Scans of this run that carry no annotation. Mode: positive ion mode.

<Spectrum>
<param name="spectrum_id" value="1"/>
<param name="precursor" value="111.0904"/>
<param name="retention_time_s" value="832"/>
<productMz>75.8798 88.0043 97.0087 106.0078 111.0909</productMz>
<height>13 11 19 8 100</height>
</Spectrum>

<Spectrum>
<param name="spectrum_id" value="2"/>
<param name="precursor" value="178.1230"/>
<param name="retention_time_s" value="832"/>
<productMz>119.0473 148.0860 178.1266</productMz>
<height>14 9 100</height>
</Spectrum>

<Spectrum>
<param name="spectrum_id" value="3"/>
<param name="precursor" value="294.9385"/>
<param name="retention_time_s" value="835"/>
<productMz>77.0141 90.9759 91.9795 158.9635 168.0321 170.0910 184.0276 202.1192 225.8503 225.8853 226.9536 228.9565 235.1321 250.8954 277.1431 293.1668</productMz>
<height>8 50 5 42 5 6 5 6 4 4 100 5 6 5 6 4</height>
</Spectrum>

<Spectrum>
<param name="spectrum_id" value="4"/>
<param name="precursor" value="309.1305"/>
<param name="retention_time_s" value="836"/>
<productMz>80.9493 90.9721 140.9179 140.9708 158.9648 172.9927 176.0666 186.9834 226.9511 243.9438 252.9910 260.8575 265.0056 267.0565 284.0378 309.1296</productMz>
<height>7 14 13 7 7 12 7 8 7 8 10 4 13 13 4 100</height>
</Spectrum>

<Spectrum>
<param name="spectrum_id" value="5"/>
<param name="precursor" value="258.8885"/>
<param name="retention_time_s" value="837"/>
<productMz>90.9754 128.9530 132.9882 134.9990 136.0883 199.0989 214.1191 232.9772</productMz>
<height>100 11 11 9 5 7 13 7</height>
</Spectrum>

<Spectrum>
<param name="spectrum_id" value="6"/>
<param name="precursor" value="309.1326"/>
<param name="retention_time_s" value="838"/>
<productMz>80.9466 82.9462 90.9765 140.9037 163.0687 169.0484 174.0012 184.8888 191.1513 223.1010 227.9813 238.9191 241.1073 266.9957 267.1069 267.1470 288.1205 309.1318</productMz>
<height>14 18 9 7 9 9 8 8 8 7 5 8 6 6 6 7 5 100</height>
</Spectrum>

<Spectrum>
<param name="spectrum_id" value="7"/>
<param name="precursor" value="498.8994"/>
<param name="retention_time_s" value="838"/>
<productMz>90.9776 147.0102 158.9662 167.0105 182.9001 206.8897 216.9207 226.9509 232.9723 260.2306 299.0939 311.0085 362.9247 382.1277 399.2468 453.0428 455.3014 497.3396</productMz>
<height>43 13 46 15 17 13 13 100 14 12 15 16 21 14 15 12 12 20</height>
</Spectrum>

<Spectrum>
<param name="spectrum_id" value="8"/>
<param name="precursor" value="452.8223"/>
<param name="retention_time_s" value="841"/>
<productMz>80.9454 90.9742 148.9773 158.9643 162.9900 183.0719 184.8821 216.9227 218.9220 226.9518 233.9725 287.9648 292.1859 318.9702 320.8724 327.8748 410.9023 451.0196</productMz>
<height>38 12 12 25 11 12 35 100 51 44 12 13 11 12 12 12 12 16</height>
</Spectrum>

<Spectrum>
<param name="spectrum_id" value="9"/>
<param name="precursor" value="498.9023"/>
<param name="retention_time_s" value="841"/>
<productMz>90.9757 121.0639 134.9982 158.9631 163.0010 169.9811 182.8902 206.8923 216.9244 224.9793 226.9503 227.9516 294.9290 361.8488 362.9304 374.9998 430.9120 455.3323</productMz>
<height>41 11 17 47 14 10 13 12 10 12 100 19 12 11 26 10 17 15</height>
</Spectrum>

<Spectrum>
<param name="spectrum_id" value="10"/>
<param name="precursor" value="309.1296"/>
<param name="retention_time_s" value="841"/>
<productMz>80.9470 90.9742 106.9424 140.0702 158.9649 172.9795 184.8892 191.8972 212.1633 242.8257 248.0932 260.8651 264.0423 264.8596 267.1647 270.3184 293.1380 309.1286</productMz>
<height>19 7 7 9 6 7 7 8 10 5 6 7 5 6 5 5 7 100</height>
</Spectrum>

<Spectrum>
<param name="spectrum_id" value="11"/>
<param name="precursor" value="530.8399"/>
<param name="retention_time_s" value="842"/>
<productMz>135.0046 158.9630 170.9600 175.0278 216.9173 218.9244 226.9502 234.8903 246.0828 290.9415 298.9692 362.9246 365.0530 366.7653 394.8870 464.8545 475.2346 486.8877</productMz>
<height>27 70 16 9 9 10 100 12 13 10 16 12 12 9 13 12 11 12</height>
</Spectrum>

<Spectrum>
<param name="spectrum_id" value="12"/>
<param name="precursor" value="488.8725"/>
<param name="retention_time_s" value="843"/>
<productMz>82.9450 162.9983 184.8901 202.8920 216.9196 218.9171 226.9521 233.9057 254.8786 294.9463 352.8911 354.8795 362.9170 420.8911 447.0101 486.7496 487.2503 487.3282</productMz>
<height>12 12 23 13 60 18 100 12 11 19 23 15 10 16 13 10 11 61</height>
</Spectrum>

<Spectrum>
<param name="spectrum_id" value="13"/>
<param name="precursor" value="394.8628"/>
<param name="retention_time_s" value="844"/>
<productMz>90.9750 135.0056 139.0508 158.9618 162.9995 189.0502 198.8527 213.0014 226.9493 257.0197 258.8040 267.0635 277.0162 325.0150 329.0450 330.1135 331.9979 393.2305</productMz>
<height>62 18 11 40 9 9 13 10 100 8 9 9 10 11 12 13 13 10</height>
</Spectrum>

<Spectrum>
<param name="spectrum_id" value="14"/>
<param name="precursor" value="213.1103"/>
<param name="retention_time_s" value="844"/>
<productMz>129.0523 153.0909 171.9321 198.0902 213.1127</productMz>
<height>9 12 8 7 100</height>
</Spectrum>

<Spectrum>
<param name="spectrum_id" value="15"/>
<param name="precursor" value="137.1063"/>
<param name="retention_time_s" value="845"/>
<productMz>110.0616 118.9593 122.0795 137.1066</productMz>
<height>7 8 6 100</height>
</Spectrum>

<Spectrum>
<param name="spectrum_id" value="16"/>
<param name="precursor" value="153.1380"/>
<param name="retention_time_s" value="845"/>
<productMz>111.0934 112.1150 124.0901 153.1366</productMz>
<height>5 6 7 100</height>
</Spectrum>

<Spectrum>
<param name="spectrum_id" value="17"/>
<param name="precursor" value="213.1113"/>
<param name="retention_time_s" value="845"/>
<productMz>96.9228 132.0710 213.1139</productMz>
<height>7 7 100</height>
</Spectrum>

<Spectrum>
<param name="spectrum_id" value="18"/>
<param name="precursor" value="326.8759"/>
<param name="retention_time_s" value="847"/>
<productMz>90.9754 91.9773 115.9615 129.9571 147.0133 158.9644 162.9103 176.9764 191.0674 191.8980 218.9169 235.8954 238.8797 261.8960 263.9013 281.9023 284.2065 284.9151</productMz>
<height>80 6 8 6 10 100 7 9 10 8 15 9 15 24 10 14 7 9</height>
</Spectrum>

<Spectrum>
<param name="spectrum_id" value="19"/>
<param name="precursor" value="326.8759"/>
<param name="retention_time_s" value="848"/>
<productMz>90.9759 106.9665 107.9682 120.9889 156.9491 158.9638 216.8765 216.9167 218.9170 245.0262 253.1279 261.8928 263.8922 268.0591 279.9026 286.9898 304.9518 309.1786</productMz>
<height>96 6 7 15 10 100 8 7 7 7 8 25 11 9 21 10 7 7</height>
</Spectrum>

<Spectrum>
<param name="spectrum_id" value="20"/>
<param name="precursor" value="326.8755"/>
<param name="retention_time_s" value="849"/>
<productMz>90.9758 107.9634 116.9709 124.0851 126.0256 135.0011 158.9640 198.1438 217.8876 217.9946 228.8955 233.8988 243.8856 256.8895 261.8902 286.9030 325.0575 325.1997</productMz>
<height>100 11 13 11 12 15 75 13 14 10 10 15 16 18 10 17 12 10</height>
</Spectrum>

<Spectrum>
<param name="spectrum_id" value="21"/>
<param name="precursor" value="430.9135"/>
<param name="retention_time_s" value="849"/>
<productMz>90.9771 158.9632 184.8885 216.9245 226.9505 227.9551 235.9089 242.9801 294.8834 294.9347 296.8587 302.0156 315.0309 365.1441 368.9976 422.3630 428.2920 429.3117</productMz>
<height>44 63 12 10 100 10 15 11 11 27 14 16 12 13 10 15 18 12</height>
</Spectrum>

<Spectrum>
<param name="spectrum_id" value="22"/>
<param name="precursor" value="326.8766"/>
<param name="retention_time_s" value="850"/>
<productMz>90.9763 104.0148 158.9645 190.9006 201.0580 207.0847 216.8997 234.9072 235.8952 241.1178 245.8748 258.9306 261.8904 263.8914 279.9078 281.9117 284.8974 325.2260</productMz>
<height>86 8 100 7 6 6 6 8 5 6 12 5 22 6 10 9 6 5</height>
</Spectrum>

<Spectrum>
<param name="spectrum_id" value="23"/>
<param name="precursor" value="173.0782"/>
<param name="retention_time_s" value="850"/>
<productMz>130.0661 173.0775</productMz>
<height>7 100</height>
</Spectrum>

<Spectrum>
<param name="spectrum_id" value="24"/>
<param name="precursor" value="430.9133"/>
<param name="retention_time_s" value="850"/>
<productMz>90.9755 107.9454 158.9629 161.0201 162.0171 162.9958 196.8651 216.9288 217.9227 226.8760 226.9072 226.9526 260.0000 264.9859 266.7954 280.1823 362.9225 429.3195</productMz>
<height>21 8 41 10 11 19 14 11 11 9 11 100 11 9 10 10 37 20</height>
</Spectrum>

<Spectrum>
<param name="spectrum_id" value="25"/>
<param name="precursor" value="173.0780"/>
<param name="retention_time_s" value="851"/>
<productMz>114.0500 130.0979 173.0803</productMz>
<height>6 4 100</height>
</Spectrum>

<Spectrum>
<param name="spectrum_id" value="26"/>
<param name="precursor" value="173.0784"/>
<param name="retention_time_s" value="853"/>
<productMz>113.0350 130.0590 131.0762 151.9429 151.9737 158.0604 158.0838 173.0761</productMz>
<height>9 11 5 5 8 4 7 100</height>
</Spectrum>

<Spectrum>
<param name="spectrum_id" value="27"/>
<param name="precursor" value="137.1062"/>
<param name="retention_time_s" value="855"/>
<productMz>122.0820 137.1045</productMz>
<height>10 100</height>
</Spectrum>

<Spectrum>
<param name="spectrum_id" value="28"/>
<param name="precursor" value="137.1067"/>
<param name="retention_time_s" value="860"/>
<productMz>107.0706 137.1070</productMz>
<height>13 100</height>
</Spectrum>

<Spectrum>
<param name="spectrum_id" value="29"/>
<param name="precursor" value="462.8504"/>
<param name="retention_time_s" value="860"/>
<productMz>90.9731 135.0040 158.9409 158.9623 226.9502 246.8362 256.9012 260.9462 262.1435 264.8449 268.9597 270.9809 325.9985 326.8940 336.9791 344.3346 392.9064 433.9730</productMz>
<height>11 13 4 26 100 4 6 6 6 5 5 6 10 6 5 5 4 5</height>
</Spectrum>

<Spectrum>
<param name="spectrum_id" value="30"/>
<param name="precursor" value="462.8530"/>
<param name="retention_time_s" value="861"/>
<productMz>80.9474 82.9454 90.9771 131.0108 158.9643 202.9888 226.9264 226.9522 230.9842 260.9588 326.8730 330.0790 345.8157 348.0814 389.0025 392.9994 396.7911 461.3403</productMz>
<height>9 7 10 7 38 7 9 100 6 8 7 7 6 10 6 6 6 10</height>
</Spectrum>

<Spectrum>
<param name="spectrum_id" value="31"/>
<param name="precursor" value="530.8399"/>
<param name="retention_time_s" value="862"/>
<productMz>90.9751 135.0035 158.9657 159.9726 200.9611 218.9235 226.9510 239.9920 259.9359 294.9310 362.8435 362.9206 396.9879 464.9284 483.0113 486.8299 490.0237 492.1283</productMz>
<height>9 8 17 12 8 9 100 8 13 10 8 15 9 7 8 8 10 9</height>
</Spectrum>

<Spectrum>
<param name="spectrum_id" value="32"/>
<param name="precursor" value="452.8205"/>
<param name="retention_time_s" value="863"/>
<productMz>80.9461 90.9762 96.9195 148.9875 158.9653 169.9505 216.9259 218.9249 226.9240 231.0882 237.1308 240.9097 252.8767 298.9892 314.0225 336.9945 383.0012 385.2733</productMz>
<height>17 63 10 10 23 11 100 12 10 11 9 9 12 10 19 19 10 10</height>
</Spectrum>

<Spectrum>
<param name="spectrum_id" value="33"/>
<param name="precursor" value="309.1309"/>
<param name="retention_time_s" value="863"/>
<productMz>80.9390 90.9750 138.9075 158.9699 183.0936 183.8994 188.0767 240.9723 253.1454 266.2891 309.1295</productMz>
<height>7 15 5 8 9 6 9 11 5 9 100</height>
</Spectrum>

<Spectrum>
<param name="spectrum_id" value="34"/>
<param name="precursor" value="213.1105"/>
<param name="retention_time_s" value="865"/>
<productMz>130.0644 146.0764 213.1138</productMz>
<height>10 9 100</height>
</Spectrum>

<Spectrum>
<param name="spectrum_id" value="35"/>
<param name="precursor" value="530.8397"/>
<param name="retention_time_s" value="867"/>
<productMz>90.9734 158.9665 176.9638 190.9676 216.9261 226.9508 244.0799 297.0817 348.9811 379.8081 379.9254 384.7752 387.1291 394.8760 462.8669 463.8523 486.8188 494.9956</productMz>
<height>13 20 12 11 10 100 11 12 16 11 10 11 11 10 13 13 11 15</height>
</Spectrum>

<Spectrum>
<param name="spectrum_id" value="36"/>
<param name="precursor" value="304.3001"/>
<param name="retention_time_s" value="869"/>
<productMz>82.9449 90.9748 92.0537 107.9701 146.9099 170.0326 178.0368 190.0252 203.0045 212.2354 213.2417 302.2985 304.3042</productMz>
<height>10 8 13 9 8 22 14 9 9 16 5 13 100</height>
</Spectrum>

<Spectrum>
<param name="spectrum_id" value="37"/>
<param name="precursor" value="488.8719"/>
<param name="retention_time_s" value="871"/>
<productMz>90.9728 134.9945 158.9618 162.9473 172.0972 216.9221 218.9200 226.9526 259.9648 284.9792 285.8126 291.8805 352.8977 362.9189 420.8786 428.1099 428.2743 487.3234</productMz>
<height>13 12 31 14 15 95 26 100 15 11 14 15 38 19 37 12 14 67</height>
</Spectrum>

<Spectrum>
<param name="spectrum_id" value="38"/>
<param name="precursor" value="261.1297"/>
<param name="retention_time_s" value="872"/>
<productMz>90.9767 151.0083 164.9775 172.0585 191.0776 192.1757 203.0633 238.0134 238.8731 259.2578 261.1305</productMz>
<height>9 4 4 5 6 4 4 4 3 10 100</height>
</Spectrum>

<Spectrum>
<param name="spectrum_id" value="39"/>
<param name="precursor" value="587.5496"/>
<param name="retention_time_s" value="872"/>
<productMz>101.0703 184.8889 206.8915 216.9222 226.9485 233.1876 282.8372 284.9579 290.9407 298.9839 349.8243 352.8788 420.8888 421.8809 448.8131 463.0024 518.9456 587.5487</productMz>
<height>2 5 2 5 10 2 3 2 2 2 2 2 4 2 3 2 2 100</height>
</Spectrum>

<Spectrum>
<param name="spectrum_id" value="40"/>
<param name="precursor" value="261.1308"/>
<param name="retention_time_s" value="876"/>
<productMz>80.9446 90.9746 148.0729 158.9441 171.1097 171.8547 175.1063 175.9999 179.1028 189.0825 193.1338 215.8867 219.0884 219.9776 230.1106 243.1364 259.1931 261.1298</productMz>
<height>8 15 12 7 6 6 6 10 8 7 15 9 6 7 9 12 6 100</height>
</Spectrum>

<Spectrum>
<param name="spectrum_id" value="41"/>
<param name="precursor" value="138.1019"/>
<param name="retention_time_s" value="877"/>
<productMz>99.0826 121.0727 122.0841 136.1281 138.1040</productMz>
<height>7 4 5 12 100</height>
</Spectrum>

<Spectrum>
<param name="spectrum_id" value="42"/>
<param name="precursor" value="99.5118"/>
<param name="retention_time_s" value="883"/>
<productMz>74.9376 78.9957 87.0039 88.0045 89.0003 93.0025 97.0094 98.0044</productMz>
<height>6 3 6 7 16 6 100 5</height>
</Spectrum>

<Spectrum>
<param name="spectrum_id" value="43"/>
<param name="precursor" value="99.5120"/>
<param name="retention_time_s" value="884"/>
<productMz>78.9983 83.9976 88.0038 92.9492 96.0081 97.0090 98.0051</productMz>
<height>6 5 58 7 4 100 15</height>
</Spectrum>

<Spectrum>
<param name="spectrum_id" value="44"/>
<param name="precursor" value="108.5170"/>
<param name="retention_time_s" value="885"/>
<productMz>87.0070 88.0037 89.8994 96.0033 97.0123 98.0125 100.0069</productMz>
<height>17 13 6 16 18 100 12</height>
</Spectrum>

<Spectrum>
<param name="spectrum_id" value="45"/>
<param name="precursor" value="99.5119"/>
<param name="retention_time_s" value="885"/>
<productMz>74.9070 74.9386 75.0555 88.0036 92.9488 96.0094 97.0095 98.0037</productMz>
<height>3 4 2 33 2 3 100 10</height>
</Spectrum>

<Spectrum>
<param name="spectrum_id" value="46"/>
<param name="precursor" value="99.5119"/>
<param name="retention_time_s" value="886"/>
<productMz>78.9980 87.0025 87.9481 88.0032 88.0258 88.9865 89.0036 91.0118 92.9454 96.0066 97.0091 97.1095 98.0092</productMz>
<height>3 4 2 27 2 2 4 2 3 5 100 2 14</height>
</Spectrum>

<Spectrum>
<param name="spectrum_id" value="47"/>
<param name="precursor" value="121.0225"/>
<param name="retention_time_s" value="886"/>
<productMz>78.9341 88.0035 96.9404 96.9931 97.0085 98.9468 104.9484 109.0164 111.9682 114.9779 116.9701 118.9694 119.0151</productMz>
<height>38 44 100 49 96 51 38 87 47 55 65 45 45</height>
</Spectrum>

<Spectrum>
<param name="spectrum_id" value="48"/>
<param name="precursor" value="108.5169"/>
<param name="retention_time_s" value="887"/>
<productMz>77.9993 78.9976 85.0076 86.0051 87.0035 87.0598 88.0032 90.9602 91.9406 95.0121 96.0092 97.0089 97.0264 98.0129 99.0130 102.8574 105.0156 106.0140</productMz>
<height>7 6 6 24 100 7 8 8 6 22 66 13 8 95 14 8 10 14</height>
</Spectrum>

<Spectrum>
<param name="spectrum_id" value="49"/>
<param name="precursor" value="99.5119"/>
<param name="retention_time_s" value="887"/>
<productMz>74.9370 77.9981 78.9981 87.0044 88.0040 89.0023 89.9229 90.9465 93.9627 96.0086 97.0092 98.0072</productMz>
<height>1 3 3 24 33 5 1 4 1 19 100 9</height>
</Spectrum>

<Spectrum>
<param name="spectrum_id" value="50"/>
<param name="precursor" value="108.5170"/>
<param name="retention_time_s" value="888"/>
<productMz>77.9982 78.9919 86.0070 87.0030 89.9487 90.9465 93.0084 95.0113 95.9885 96.0100 98.0139 99.0130 104.0330 104.9916 106.0172</productMz>
<height>6 3 28 100 5 7 5 12 9 30 60 8 5 5 16</height>
</Spectrum>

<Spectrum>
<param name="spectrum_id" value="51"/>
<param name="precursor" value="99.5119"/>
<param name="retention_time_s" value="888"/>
<productMz>77.9997 78.9997 86.9216 87.0037 88.0038 89.0017 90.9452 91.0081 92.9470 95.8904 96.0091 97.0092 98.0085</productMz>
<height>8 4 3 75 34 6 4 2 4 2 65 100 13</height>
</Spectrum>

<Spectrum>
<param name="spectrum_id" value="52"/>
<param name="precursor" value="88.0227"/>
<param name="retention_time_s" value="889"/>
<productMz>85.0061 86.0043</productMz>
<height>100 58</height>
</Spectrum>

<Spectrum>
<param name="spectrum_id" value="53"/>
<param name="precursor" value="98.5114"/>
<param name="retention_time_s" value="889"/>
<productMz>74.9468 78.0006 86.0056 87.0040 89.0088 90.9472 94.9447 95.0098 96.0089 96.9577 97.0047</productMz>
<height>2 6 8 100 2 4 2 3 78 2 10</height>
</Spectrum>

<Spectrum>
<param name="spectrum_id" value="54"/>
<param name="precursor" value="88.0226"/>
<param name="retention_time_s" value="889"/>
<productMz>77.9971 78.0670 85.8965 86.0044 86.0885</productMz>
<height>21 19 11 100 8</height>
</Spectrum>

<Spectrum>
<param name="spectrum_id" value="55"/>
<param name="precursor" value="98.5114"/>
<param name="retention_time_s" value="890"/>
<productMz>76.9990 77.9971 86.0214 87.0037 87.1065 88.0004 88.9541 89.0343 90.0046 90.9456 95.0130 96.0091 96.9467 97.0098</productMz>
<height>1 12 1 88 1 2 2 2 5 4 7 100 2 5</height>
</Spectrum>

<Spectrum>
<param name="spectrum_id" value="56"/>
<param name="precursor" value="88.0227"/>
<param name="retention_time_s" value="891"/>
<productMz>74.9380 76.0872 77.0008 77.9991 86.0054</productMz>
<height>5 4 7 15 100</height>
</Spectrum>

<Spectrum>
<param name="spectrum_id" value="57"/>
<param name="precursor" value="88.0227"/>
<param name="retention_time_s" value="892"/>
<productMz>77.0036 78.0015 78.9952 85.0070 86.0052</productMz>
<height>30 14 14 13 100</height>
</Spectrum>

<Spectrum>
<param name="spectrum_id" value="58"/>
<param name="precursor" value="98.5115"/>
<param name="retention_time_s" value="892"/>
<productMz>76.9992 77.9983 86.0070 87.0037 88.0055 90.9456 95.0111 96.0085 97.0088</productMz>
<height>1 6 8 100 2 2 6 76 4</height>
</Spectrum>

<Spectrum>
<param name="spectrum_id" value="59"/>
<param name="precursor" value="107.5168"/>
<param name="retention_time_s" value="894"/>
<productMz>86.0072 87.0034 88.9515 90.9467 93.0177 95.0105 96.0064 96.9526 97.9521 98.0121 99.9464 105.0296 105.9931</productMz>
<height>100 56 20 50 43 68 50 18 42 31 26 26 29</height>
</Spectrum>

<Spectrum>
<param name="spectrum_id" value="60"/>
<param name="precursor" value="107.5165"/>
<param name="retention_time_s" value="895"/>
<productMz>79.0207 85.9070 86.0047 87.0020 88.9814 93.0199 97.9863 98.9474 103.9522</productMz>
<height>46 53 100 17 37 59 87 63 47</height>
</Spectrum>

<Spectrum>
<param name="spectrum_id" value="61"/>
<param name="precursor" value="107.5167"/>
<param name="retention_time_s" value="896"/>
<productMz>86.0054 87.0037 89.9380 90.9471 93.0194 95.0015 96.0110 97.9505 99.0131 103.0185 105.9962</productMz>
<height>100 67 9 8 42 15 49 14 19 15 6</height>
</Spectrum>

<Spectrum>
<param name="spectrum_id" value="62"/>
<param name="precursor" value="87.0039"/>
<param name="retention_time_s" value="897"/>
<productMz>74.9373 75.9884 77.0056 77.9992 82.9986 84.9597 87.0043</productMz>
<height>1 1 1 11 1 4 100</height>
</Spectrum>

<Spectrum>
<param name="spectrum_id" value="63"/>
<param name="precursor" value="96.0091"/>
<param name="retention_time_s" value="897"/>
<productMz>76.9998 77.9984 84.0137 86.0057 87.0041 89.9619 90.9460 92.0182 93.0190 94.0639 96.0082</productMz>
<height>5 19 3 43 100 2 22 3 3 5 55</height>
</Spectrum>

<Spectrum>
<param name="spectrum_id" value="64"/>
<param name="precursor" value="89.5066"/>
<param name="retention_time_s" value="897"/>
<productMz>74.9363 77.9987 81.9361 82.9951 86.0050 87.0038 88.0041</productMz>
<height>2 8 1 1 5 100 7</height>
</Spectrum>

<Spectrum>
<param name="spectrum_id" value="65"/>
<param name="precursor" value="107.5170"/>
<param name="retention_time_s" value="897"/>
<productMz>77.0008 77.9987 86.0066 87.0038 90.9041 90.9472 93.0221 93.8783 94.0089 95.0106 95.0520 96.0097 97.9494 99.0087 99.9483 100.9840 105.0114 105.9312</productMz>
<height>2 5 28 100 2 16 4 3 2 12 3 43 7 3 8 2 2 3</height>
</Spectrum>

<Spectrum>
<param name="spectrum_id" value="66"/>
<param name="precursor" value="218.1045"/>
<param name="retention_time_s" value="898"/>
<productMz>82.0378 98.9853 110.9022 113.9690 132.9560 133.9162 134.9566 145.8720 149.9754 152.9642 154.9406 164.1042 176.9672 178.9465 195.0107 196.9505 197.9113 208.8933</productMz>
<height>38 33 41 32 33 43 37 32 34 35 36 33 59 86 52 100 35 40</height>
</Spectrum>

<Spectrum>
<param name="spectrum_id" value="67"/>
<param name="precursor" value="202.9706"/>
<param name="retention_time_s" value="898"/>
<productMz>84.9601 114.9709 115.9777 116.9742 118.9412 131.9751 133.9906 134.9827 136.9526 149.9829 150.9780 158.9838 159.9698 160.9647 177.9583 177.9814 178.9726 180.9819</productMz>
<height>36 72 86 73 41 40 43 22 26 34 23 53 66 26 48 100 58 28</height>
</Spectrum>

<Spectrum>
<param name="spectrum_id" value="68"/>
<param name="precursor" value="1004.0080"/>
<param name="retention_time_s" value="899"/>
<productMz>138.0568 158.9808 256.9105 324.8672 328.9001 530.3079 781.2642 810.8633 833.9078 901.0208 902.8657 909.7317 922.0150 939.6910 943.9918 945.0105 945.3814 959.9835</productMz>
<height>11 9 9 10 10 9 10 9 9 11 10 11 11 15 100 16 11 9</height>
</Spectrum>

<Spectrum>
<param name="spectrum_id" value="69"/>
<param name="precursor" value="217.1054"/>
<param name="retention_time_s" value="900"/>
<productMz>88.9300 94.9002 111.9864 113.9629 115.9403 137.9697 153.9358 173.9832 177.0050 189.0166 194.9857 195.0206 196.0283 196.9542 197.9610 202.9753 204.8953 217.1038</productMz>
<height>7 5 6 9 7 8 7 6 7 6 6 12 8 6 11 6 5 100</height>
</Spectrum>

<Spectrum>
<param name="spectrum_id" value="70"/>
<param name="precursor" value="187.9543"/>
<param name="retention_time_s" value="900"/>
<productMz>90.9454 105.9359 114.9705 118.9420 119.9509 119.9743 128.9498 131.9706 135.9463 136.9533 145.9290 146.9616 153.9548 162.9770 163.9402 164.9834 177.0206 181.9510</productMz>
<height>12 12 39 41 10 13 40 15 16 33 36 13 14 10 47 13 13 100</height>
</Spectrum>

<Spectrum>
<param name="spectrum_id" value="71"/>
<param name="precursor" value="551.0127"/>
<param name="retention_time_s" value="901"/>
<productMz>74.9312 115.9595 133.9699 204.7965 330.9702 484.9026 507.0138 526.9932 527.4958 532.5917 538.5048 539.0082 539.4657 539.9925 540.0338 543.2215 543.4844 545.9592</productMz>
<height>8 15 19 7 6 7 6 87 14 8 100 28 6 7 11 8 7 6</height>
</Spectrum>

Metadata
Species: Mus musculus
Instrument: Bruker impact HD (Q-TOF)
Study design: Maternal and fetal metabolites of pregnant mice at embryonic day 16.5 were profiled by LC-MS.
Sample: time: embryonic day 16.5
Data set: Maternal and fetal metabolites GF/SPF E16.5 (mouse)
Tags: Fetomaternal, Germ-Free, Pregnancy, Microbiome
MassIVE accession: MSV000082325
